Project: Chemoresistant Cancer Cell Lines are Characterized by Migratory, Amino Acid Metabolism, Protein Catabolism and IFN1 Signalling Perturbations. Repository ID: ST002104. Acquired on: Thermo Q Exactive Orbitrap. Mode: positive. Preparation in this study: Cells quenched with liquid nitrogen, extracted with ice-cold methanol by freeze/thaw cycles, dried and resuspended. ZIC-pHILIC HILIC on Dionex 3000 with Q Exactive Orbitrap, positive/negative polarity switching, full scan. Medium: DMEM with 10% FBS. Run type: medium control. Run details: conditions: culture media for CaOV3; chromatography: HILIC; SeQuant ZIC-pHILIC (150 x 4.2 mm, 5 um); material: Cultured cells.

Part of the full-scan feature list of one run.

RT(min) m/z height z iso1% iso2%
13.47 265.027 7.5e5 - - -
13.48 282.118 2.4e6 - - -
13.48 383.116 1.8e6 - - -
13.48 163.060 1.3e6 - - -
13.50 247.017 1.3e6 - - -
13.50 391.102 1.0e6 - - -
13.50 203.027 7.7e5 - - -
13.51 204.087 1.9e6 - - -
13.51 127.039 1.8e6 - - -
13.51 225.035 1.7e6 - - -
13.51 214.100 1.4e6 - - -
13.51 275.104 8.5e5 - - -
13.53 145.049 3.6e6 - - -
13.53 146.165 1.4e6 - - -
13.53 386.147 1.2e6 - - -
13.53 212.079 9.7e5 - - -
13.53 212.116 9.2e5 - - -
13.53 194.085 6.9e5 - - -
13.54 309.017 2.2e6 - - -
13.54 304.100 6.6e5 - - -
13.57 198.996 1.1e6 - - -
13.57 256.059 8.4e5 - - -
13.57 371.017 7.0e5 - - -
13.59 203.033 1.5e6 - - -
13.59 212.074 1.1e6 - - -
13.59 85.028 9.8e5 - - -
13.60 144.963 1.6e6 - - -
13.60 950.821 1.2e6 - - -
13.60 203.021 7.8e5 - - -
13.62 622.964 1.8e6 - - -
13.62 560.964 1.0e6 - - -
13.62 209.915 6.7e5 - - -
13.63 294.118 2.7e6 - - -
13.63 147.003 7.7e5 - - -
13.63 332.095 6.6e5 - - -
13.65 248.143 1.0e6 - - -
13.65 706.945 9.3e5 - - -
13.65 90.091 6.7e5 - - -
13.68 249.185 7.2e5 - - -
13.69 205.118 7.6e5 - - -
13.71 147.000 6.6e5 - - -
13.77 259.114 2.6e6 - - -
13.77 146.965 8.4e5 - - -
13.78 168.077 2.7e6 - - -
13.78 391.284 8.1e5 - - -
13.80 128.961 8.8e5 - - -
13.80 306.116 8.4e5 - - -
13.80 703.498 7.9e5 - - -
13.81 90.055 7.5e5 - - -
13.81 146.956 7.1e5 - - -
13.83 144.963 2.6e6 - - -
13.83 144.998 2.1e6 - - -
13.83 146.960 1.2e6 - - -
13.83 129.055 9.4e5 - - -
13.86 200.113 1.4e6 - - -
13.88 145.005 1.9e6 - - -
13.88 144.956 1.0e6 - - -
13.88 128.973 1.0e6 - - -
13.88 311.033 1.0e6 - - -
13.88 165.076 9.5e5 - - -
13.88 147.004 8.2e5 - - -
13.89 227.050 1.8e6 - - -
13.89 318.129 1.8e6 - - -
13.91 145.027 1.2e6 - - -
13.91 134.081 7.4e5 - - -
13.92 273.108 7.6e5 - - -
13.94 375.075 8.4e5 - - -
13.95 291.119 1.8e6 - - -
13.95 353.093 1.4e6 - - -
13.95 391.102 6.8e5 - - -
14.00 112.087 2.9e6 - - -
14.01 362.743 2.1e6 - - -
14.03 130.967 3.8e6 - - -
14.03 132.965 2.0e6 - - -
14.03 144.938 1.1e6 - - -
14.04 174.087 2.7e6 - - -
14.04 233.063 8.0e5 - - -
14.07 128.943 1.4e6 - - -
14.07 915.792 9.7e5 - - -
14.07 769.810 9.2e5 - - -
14.09 144.963 1.4e6 - - -
14.09 359.922 8.1e5 - - -
14.09 146.996 7.8e5 - - -
14.10 842.801 1.0e6 - - -
14.10 398.885 7.7e5 - - -
14.12 1030.777 2.7e6 - - -
14.12 1052.759 2.2e6 - - -
14.12 758.819 1.5e6 - - -
14.12 144.935 1.2e6 - - -
14.12 128.914 6.7e5 - - -
14.13 208.938 2.9e6 - - -
14.13 705.839 1.9e6 - - -
14.13 789.820 1.2e6 - - -
14.13 685.828 7.7e5 - - -
14.13 382.905 7.7e5 - - -
14.15 145.002 2.1e6 - - -
14.15 130.958 1.8e6 - - -
14.15 663.847 1.6e6 - - -
14.15 747.829 1.3e6 - - -
14.15 873.801 9.8e5 - - -
14.15 1158.721 8.7e5 - - -
14.16 738.812 3.1e6 - - -
14.16 1220.721 1.8e6 - - -
14.16 527.887 1.7e6 - - -
14.16 579.865 7.6e5 - - -
14.16 209.973 6.8e5 - - -
14.16 999.775 6.8e5 - - -
14.18 1136.742 2.3e6 - - -
14.18 202.069 1.9e6 - - -
14.18 128.944 1.7e6 - - -
14.18 674.838 1.5e6 - - -
14.18 831.811 1.3e6 - - -
14.18 643.838 1.0e6 - - -
14.18 601.846 1.0e6 - - -
14.18 782.774 6.8e5 - - -
14.19 552.810 2.0e6 - - -
14.19 614.810 1.2e6 - - -
14.19 727.820 1.1e6 - - -
14.19 590.857 9.5e5 - - -
14.19 128.991 8.2e5 - - -
14.21 946.794 2.8e6 - - -
14.21 676.810 2.1e6 - - -
14.21 128.967 1.1e6 - - -
14.21 404.233 8.2e5 - - -
14.22 862.812 3.5e6 1 16 -
14.22 132.054 1.6e6 - - -
14.22 281.994 1.2e6 - - -
14.22 147.998 1.0e6 - - -
14.22 128.938 1.0e6 - - -
14.22 990.756 8.3e5 - - -
14.22 658.774 8.0e5 - - -
14.22 634.853 7.9e5 - - -
14.22 1198.739 7.5e5 - - -
14.24 968.776 3.3e6 - - -
14.24 822.793 1.9e6 - - -
14.24 114.055 1.7e6 - - -
14.24 906.775 1.6e6 - - -
14.24 486.838 1.5e6 - - -
14.24 595.941 1.1e6 - - -
14.24 636.792 1.0e6 - - -
14.24 760.792 8.7e5 - - -
14.24 170.950 8.5e5 - - -
14.24 365.976 8.3e5 - - -
14.25 358.893 2.4e6 - - -
14.25 621.856 1.3e6 - - -
14.25 717.832 1.2e6 - - -
14.25 387.958 8.3e5 - - -
14.25 511.961 6.7e5 - - -
14.27 508.847 2.7e6 - - -
14.27 1114.758 2.2e6 - - -
14.27 216.022 1.9e6 - - -
14.27 633.851 1.3e6 - - -
14.27 144.967 1.3e6 - - -
14.27 764.869 8.1e5 - - -
14.27 190.954 7.5e5 - - -
14.27 276.915 7.2e5 - - -
14.27 298.923 6.8e5 - - -
14.28 530.829 1.4e6 - - -
14.28 611.869 1.3e6 - - -
14.28 698.791 1.1e6 - - -
14.28 753.877 1.1e6 - - -
14.28 465.886 8.9e5 - - -
14.28 1074.738 8.3e5 - - -
14.28 318.919 6.8e5 - - -
14.30 152.948 2.9e6 - - -
14.30 592.831 1.9e6 - - -
14.30 812.909 1.4e6 - - -
14.30 896.891 1.3e6 - - -
14.30 217.130 1.1e6 - - -
14.30 528.888 9.5e5 - - -
14.30 669.898 8.4e5 - - -
14.30 188.176 7.4e5 - - -
14.31 980.873 1.7e6 - - -
14.31 874.908 1.5e6 - - -
14.31 1064.854 1.1e6 - - -
14.31 795.870 1.1e6 - - -
14.31 133.063 1.0e6 - - -
14.31 711.887 8.9e5 - - -
14.31 837.861 8.9e5 - - -
14.31 1042.874 8.7e5 - - -
14.31 722.878 8.5e5 - - -
14.31 323.958 8.4e5 - - -
14.31 404.233 7.8e5 - - -
14.31 321.986 7.3e5 - - -
14.33 128.962 1.7e6 - - -
14.33 250.847 1.5e6 - - -
14.33 806.859 1.2e6 - - -
14.33 1126.854 1.0e6 - - -
14.33 87.079 7.9e5 - - -
14.33 212.084 7.6e5 - - -
14.33 958.890 7.2e5 - - -
14.33 403.885 6.9e5 - - -
14.34 560.964 2.5e6 - - -
14.34 252.845 2.0e6 - - -
14.34 790.927 1.4e6 - - -
14.34 154.947 1.4e6 - - -
14.34 128.973 1.4e6 - - -
14.34 644.945 1.3e6 - - -
14.34 728.927 1.2e6 - - -
14.34 254.843 1.1e6 - - -
14.34 1148.837 7.7e5 - - -
14.34 247.017 7.6e5 - - -
14.34 351.273 6.8e5 - - -
14.36 128.964 2.0e6 - - -
14.36 706.946 2.0e6 - - -
14.36 836.785 1.1e6 - - -
14.36 628.805 8.9e5 - - -
14.36 1004.750 8.8e5 - - -
14.36 1088.734 6.9e5 - - -
14.36 241.881 6.6e5 - - -
14.37 90.055 3.2e6 - - -
14.37 334.866 1.7e6 - - -
14.37 132.848 1.4e6 - - -
14.37 203.084 1.1e6 - - -
14.37 774.787 1.1e6 - - -
14.37 176.041 9.3e5 - - -
14.37 226.038 7.0e5 - - -
14.39 398.840 4.0e6 - - -
14.39 522.841 2.9e6 - - -
14.39 606.824 2.6e6 - - -
14.39 668.825 2.6e6 - - -
14.39 502.857 2.1e6 - - -
14.39 460.841 1.9e6 - - -
14.39 690.806 1.9e6 - - -
14.39 438.833 1.8e6 - - -
14.39 598.938 1.5e6 - - -
14.39 498.964 1.2e6 - - -
14.39 440.857 1.2e6 - - -
14.39 954.849 1.1e6 - - -
14.39 608.821 1.1e6 - - -
14.39 371.017 1.1e6 - - -
14.39 524.839 1.1e6 - - -
14.39 176.030 9.5e5 - - -
14.39 692.803 9.5e5 - - -
14.39 810.763 9.1e5 - - -
14.39 858.768 8.3e5 - - -
14.39 702.904 7.9e5 - - -
14.40 752.805 1.9e6 - - -
14.40 114.066 1.7e6 - - -
14.40 248.996 1.7e6 - - -
14.40 400.838 1.5e6 - - -
14.40 504.805 1.3e6 - - -
14.40 764.904 1.3e6 - - -
14.40 586.839 1.2e6 - - -
14.40 405.199 1.1e6 - - -
14.40 618.922 1.1e6 - - -
14.40 786.887 9.6e5 - - -
14.40 190.119 8.4e5 - - -
14.40 932.866 8.4e5 - - -
14.40 848.882 7.9e5 - - -
14.40 462.839 7.6e5 - - -
14.40 536.938 7.2e5 - - -
14.40 670.821 7.0e5 - - -
14.40 518.800 6.6e5 - - -
14.40 186.996 6.5e5 - - -
14.42 134.081 3.8e6 - - -
14.42 438.859 3.4e6 - - -
14.42 376.858 2.7e6 - - -
14.42 136.048 2.7e6 - - -
14.42 132.115 2.5e6 - - -
14.42 416.878 1.9e6 - - -
14.42 680.923 1.6e6 - - -
14.42 384.119 1.3e6 - - -
14.42 378.856 1.0e6 - - -
14.42 482.823 9.6e5 - - -
14.42 656.896 9.1e5 - - -
14.43 294.873 3.6e6 - - -
14.43 222.972 3.2e6 - - -
14.43 272.891 3.1e6 - - -
14.43 391.102 2.6e6 - - -
14.43 584.842 2.6e6 - - -
14.43 534.941 2.0e6 - - -
14.43 356.874 2.0e6 - - -
14.43 654.898 1.5e6 - - -
14.43 104.993 1.5e6 - - -
14.43 164.948 1.4e6 - - -
14.43 203.069 1.4e6 - - -
14.43 580.800 1.3e6 - - -
14.43 458.797 1.2e6 - - -
14.43 498.815 1.2e6 - - -
14.43 386.146 1.0e6 - - -
14.43 428.976 9.9e5 - - -
14.43 544.825 9.8e5 - - -
14.43 436.814 9.7e5 - - -
14.43 418.875 8.8e5 - - -
14.43 133.063 8.5e5 - - -
14.43 738.880 8.4e5 - - -
14.43 822.862 7.2e5 - - -
14.43 284.990 7.1e5 - - -
14.43 676.882 6.6e5 - - -
14.45 282.993 1.9e6 - - -
14.45 392.825 1.4e6 - - -
14.45 334.892 1.4e6 - - -
14.45 560.815 1.2e6 - - -
14.45 664.784 1.2e6 - - -
14.45 224.969 1.1e6 - - -
14.45 740.878 9.9e5 - - -
14.45 812.761 7.4e5 - - -
14.45 592.898 7.3e5 - - -
14.46 203.033 2.0e6 - - -
14.46 572.914 1.8e6 - - -
14.46 630.872 1.2e6 - - -
14.46 508.917 1.1e6 - - -
14.46 269.994 7.9e5 - - -
14.48 474.836 3.0e6 - - -
14.48 476.833 2.3e6 - - -
14.48 248.913 2.1e6 - - -
14.48 642.801 1.7e6 - - -
14.48 340.952 1.4e6 - - -
14.48 132.040 1.2e6 - - -
14.48 644.797 1.0e6 - - -
14.48 342.949 1.0e6 - - -
14.48 250.909 9.5e5 - - -
14.48 714.853 8.8e5 - - -
14.48 666.779 7.8e5 - - -
14.48 621.383 7.6e5 - - -
14.48 712.857 7.6e5 - - -
14.48 954.702 7.2e5 - - -
14.49 570.917 2.6e6 - - -
14.49 154.048 2.3e6 - - -
14.49 558.818 1.9e6 - - -
14.49 496.816 1.8e6 - - -
14.49 86.060 1.4e6 - - -
14.49 414.832 1.3e6 - - -
14.49 616.777 1.2e6 - - -
14.49 344.993 9.3e5 - - -
14.49 582.798 8.4e5 - - -
14.49 798.834 8.2e5 - - -
14.49 796.839 7.8e5 - - -
14.49 366.975 7.3e5 - - -
14.49 482.893 6.9e5 - - -
14.51 352.832 2.9e6 - - -
14.51 245.083 2.0e6 - - -
14.51 544.893 1.8e6 - - -
14.51 402.952 1.7e6 - - -
14.51 390.853 1.6e6 - - -
14.51 456.799 1.4e6 - - -
14.51 404.949 9.9e5 - - -
14.51 130.064 7.2e5 - - -
14.51 986.634 7.1e5 - - -
14.51 462.908 6.8e5 - - -
14.53 286.860 4.0e6 - - -
14.53 121.069 2.3e6 - - -
14.53 414.140 1.9e6 - - -
14.53 546.891 1.7e6 - - -
14.53 317.095 1.0e6 - - -
14.53 628.875 9.7e5 - - -
14.53 510.914 7.8e5 - - -
14.53 150.039 7.0e5 - - -
14.54 164.030 3.8e6 - - -
14.54 90.055 3.5e6 - - -
14.54 390.828 2.0e6 - - -
14.54 259.025 1.6e6 - - -
14.54 434.817 1.3e6 - - -
14.54 392.850 1.1e6 - - -
14.54 200.041 7.1e5 - - -
14.54 880.820 6.9e5 - - -
14.54 484.890 6.7e5 - - -
14.56 102.055 3.5e6 - - -
14.56 328.853 3.3e6 - - -
14.56 534.792 1.6e6 - - -
14.56 279.947 8.5e5 - - -
14.56 554.775 8.4e5 - - -
14.56 142.048 8.1e5 - - -
14.56 638.760 7.8e5 - - -
14.56 412.788 7.0e5 - - -
14.56 640.755 6.9e5 - - -
14.57 205.057 3.4e6 - - -
14.57 110.071 3.3e6 - - -
14.57 125.076 2.8e6 - - -
14.57 203.037 2.0e6 - - -
14.57 412.835 1.9e6 - - -
14.57 221.988 1.7e6 - - -
14.57 165.088 1.5e6 - - -
14.57 396.218 1.3e6 - - -
14.57 221.063 1.1e6 - - -
14.57 157.074 9.5e5 - - -
14.57 261.023 7.5e5 - - -
14.57 290.085 7.2e5 - - -
14.57 784.739 7.2e5 - - -
14.59 410.790 1.8e6 - - -
14.59 556.773 8.4e5 - - -
14.59 928.676 7.4e5 - - -
14.60 618.774 1.3e6 - - -
14.60 902.652 8.2e5 - - -
14.62 194.103 2.2e6 - - -
14.62 408.793 2.0e6 - - -
14.62 470.794 1.3e6 - - -
14.62 510.766 7.1e5 - - -
14.62 466.752 6.7e5 - - -
14.63 132.102 3.9e6 - - -
14.63 229.118 9.5e5 - - -
14.63 341.764 9.0e5 - - -
14.63 206.055 8.6e5 - - -
14.63 217.105 7.0e5 - - -
14.63 404.775 6.9e5 - - -
14.65 330.850 2.2e6 - - -
14.65 472.792 1.3e6 - - -
14.65 468.749 9.8e5 - - -
14.65 676.731 9.1e5 - - -
